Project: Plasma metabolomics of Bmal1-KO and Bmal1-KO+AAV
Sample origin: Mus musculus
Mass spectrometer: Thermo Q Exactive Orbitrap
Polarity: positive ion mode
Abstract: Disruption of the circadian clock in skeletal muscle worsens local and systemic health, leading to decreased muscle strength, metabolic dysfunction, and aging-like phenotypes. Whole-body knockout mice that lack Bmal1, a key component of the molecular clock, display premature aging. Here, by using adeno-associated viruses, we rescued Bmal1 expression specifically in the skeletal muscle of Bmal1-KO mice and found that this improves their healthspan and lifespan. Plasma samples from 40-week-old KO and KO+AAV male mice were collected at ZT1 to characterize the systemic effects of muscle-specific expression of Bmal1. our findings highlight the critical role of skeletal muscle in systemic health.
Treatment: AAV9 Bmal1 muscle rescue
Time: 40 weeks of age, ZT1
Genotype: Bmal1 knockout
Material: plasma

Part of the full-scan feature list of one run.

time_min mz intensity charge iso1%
0.63 91.025 3.7e5 - -
0.63 97.029 3.2e5 - -
0.63 90.020 2.1e5 - -
0.63 124.015 1.5e5 - -
0.63 115.495 1.5e5 - -
0.63 146.996 1.4e5 - -
0.63 200.972 8.3e5 1 23
0.63 102.034 6.9e5 - -
0.63 158.011 5.5e5 - -
0.63 217.951 3.4e5 - -
0.63 94.045 3.2e5 - -
0.63 82.023 3.0e5 - -
0.63 102.022 2.9e5 - -
0.63 88.525 2.8e5 - -
0.63 101.025 2.7e5 - -
0.63 84.012 2.6e5 - -
0.63 88.953 2.5e5 - -
0.63 73.065 2.2e5 - -
0.63 80.016 2.2e5 - -
0.63 79.517 1.9e5 - -
0.63 89.545 1.8e5 - -
0.63 132.020 1.5e5 - -
0.63 166.986 1.4e5 - -
0.63 187.081 1.3e5 - -
0.63 72.028 1.1e5 - -
0.64 167.012 1.1e6 - -
0.64 171.991 7.4e5 - -
0.64 129.979 7.2e5 - -
0.64 136.008 5.1e5 - -
0.64 70.515 4.3e5 - -
0.64 142.035 4.0e5 - -
0.64 97.534 3.4e5 - -
0.64 145.034 3.4e5 - -
0.64 86.026 2.8e5 - -
0.64 83.015 2.1e5 - -
0.64 147.989 1.9e5 - -
0.64 88.521 1.7e5 - -
0.64 182.961 1.6e5 - -
0.64 220.181 1.4e5 - -
0.64 71.050 1.4e5 - -
0.64 235.961 1.3e5 - -
0.64 372.100 1.2e5 - -
0.64 128.520 1.1e5 - -
0.64 100.033 3.9e5 - -
0.64 70.980 2.5e5 - -
0.64 101.528 1.7e5 - -
0.64 198.939 6.8e5 - -
0.64 129.052 3.7e5 - -
0.64 72.009 2.4e5 - -
0.65 214.917 9.6e5 - -
0.65 234.960 7.8e5 - -
0.65 257.976 3.7e5 1 12
0.65 218.947 3.1e5 - -
0.65 130.086 3.0e5 - -
0.65 83.022 2.9e5 - -
0.65 116.071 2.5e5 - -
0.65 328.897 1.5e5 - -
0.65 255.942 1.4e5 - -
0.65 147.112 9.6e5 1 7
0.65 232.927 6.3e5 - -
0.65 157.083 4.1e5 1 11
0.65 346.907 1.2e5 - -
0.65 330.930 1.2e5 - -
0.66 334.913 6.2e5 1 16
0.66 266.926 5.5e5 1 17
0.66 284.937 4.0e5 - -
0.66 268.959 4.0e5 1 28
0.66 318.936 3.6e5 1 32
0.66 282.904 3.4e5 - -
0.66 350.891 3.3e5 - -
0.66 170.957 4.5e5 - -
0.66 402.900 3.9e5 1 20
0.66 154.980 3.3e5 1 13
0.66 470.888 3.1e5 1 18
0.66 136.969 2.1e5 - -
0.66 386.924 2.0e5 1 32
0.66 418.878 1.9e5 - -
0.66 538.876 1.8e5 - -
0.66 674.849 1.7e5 - -
0.66 486.865 1.7e5 - -
0.66 606.863 1.5e5 - -
0.66 454.911 1.3e5 - -
0.66 742.837 1.5e5 - -
0.67 356.907 1.1e6 1 10
0.67 492.882 6.4e5 1 12
0.67 476.905 5.4e5 1 24
0.67 544.892 4.7e5 1 28
0.67 560.869 4.5e5 1 16
0.67 680.867 3.5e5 1 25
0.67 884.828 1.6e5 - -
0.67 179.104 1.2e5 - -
0.67 304.894 8.0e5 - -
0.67 440.869 4.6e5 1 13
0.67 696.843 4.3e5 1 15
0.67 628.856 4.2e5 1 19
0.67 612.880 4.2e5 1 23
0.67 764.830 3.4e5 1 19
0.67 832.818 2.8e5 1 24
0.67 748.854 2.7e5 1 22
0.67 508.856 2.4e5 - -
0.67 816.841 2.2e5 - -
0.67 239.088 2.0e5 - -
0.67 644.829 1.5e5 - -
0.67 236.907 1.4e5 - -
0.67 372.881 3.0e5 - -
0.67 576.843 1.6e5 - -
0.67 320.868 1.4e5 - -
0.68 239.161 3.4e5 1 15
0.68 900.806 1.9e5 - -
0.68 712.817 1.6e5 - -
0.68 82.027 1.4e5 - -
0.68 136.073 1.3e5 - -
0.68 906.824 5.9e5 1 19
0.68 141.088 5.3e5 - -
0.68 974.811 2.8e5 1 23
0.68 744.842 2.5e5 1 24
0.68 812.831 1.7e5 - -
0.68 726.822 1.7e5 1 39
0.68 237.146 1.5e5 - -
0.68 608.867 1.4e5 - -
0.68 181.083 1.2e5 - -
0.69 854.809 1.1e6 1 13
0.69 922.798 5.1e5 1 21
0.69 990.785 2.9e5 1 17
0.69 676.855 2.8e5 1 10
0.69 642.861 2.2e5 - -
0.69 328.884 2.2e5 - -
0.69 794.809 1.6e5 - -
0.69 846.825 1.4e5 - -
0.69 880.817 1.3e5 - -
0.69 658.834 1.3e5 - -
0.69 668.869 1.2e5 - -
0.69 616.854 1.1e5 - -
0.69 167.067 1.1e5 - -
0.69 598.834 7.1e5 1 16
0.69 734.809 6.4e5 1 17
0.69 666.821 5.8e5 1 16
0.69 802.796 5.3e5 1 16
0.69 870.783 4.4e5 1 21
0.69 684.842 2.5e5 1 37
0.69 710.850 2.5e5 1 21
0.69 752.831 2.4e5 1 33
0.69 778.838 2.2e5 - -
0.69 938.770 2.2e5 - -
0.69 530.847 9.0e5 1 10
0.69 165.088 1.8e5 - -
0.69 393.081 1.4e5 - -
0.69 193.083 1.4e5 - -
0.69 164.920 1.2e5 - -
0.70 692.831 8.8e5 - -
0.70 708.806 6.7e5 - -
0.70 760.819 6.6e5 1 12
0.70 828.806 5.2e5 - -
0.70 776.793 5.0e5 - -
0.70 844.781 3.1e5 - -
0.70 912.769 2.5e5 - -
0.70 896.793 2.1e5 - -
0.70 792.769 2.1e5 - -
0.70 92.981 1.7e5 - -
0.70 713.822 1.3e5 - -
0.70 964.779 1.2e5 - -
0.70 556.858 1.1e6 - -
0.70 504.844 1.0e6 - -
0.70 624.845 8.5e5 - -
0.70 438.855 7.8e5 - -
0.70 572.831 7.1e5 - -
0.70 640.819 6.4e5 - -
0.70 490.868 5.6e5 - -
0.70 506.843 4.4e5 - -
0.70 682.802 4.1e5 - -
0.70 91.980 3.9e5 - -
0.70 766.765 3.6e5 - -
0.70 558.856 3.5e5 - -
0.70 698.777 3.4e5 - -
0.70 750.788 3.4e5 - -
0.70 574.829 3.3e5 - -
0.70 520.818 3.2e5 - -
0.70 454.828 3.2e5 - -
0.70 684.798 3.0e5 - -
0.70 164.929 3.0e5 - -
0.70 588.805 2.9e5 - -
0.70 642.816 2.6e5 - -
0.70 724.781 2.6e5 - -
0.70 818.774 2.5e5 - -
0.70 886.760 1.9e5 - -
0.70 522.816 1.8e5 - -
0.70 142.948 1.7e5 - -
0.70 151.072 1.7e5 - -
0.70 478.842 9.9e5 - -
0.70 370.867 9.2e5 - -
0.70 546.828 8.2e5 - -
0.70 384.843 8.2e5 - -
0.70 494.815 7.7e5 - -
0.70 480.839 6.4e5 - -
0.70 562.803 6.3e5 - -
0.70 452.831 6.1e5 - -
0.70 266.840 6.0e5 - -
0.70 614.815 6.0e5 - -
0.70 496.813 5.8e5 - -
0.70 548.826 5.3e5 - -
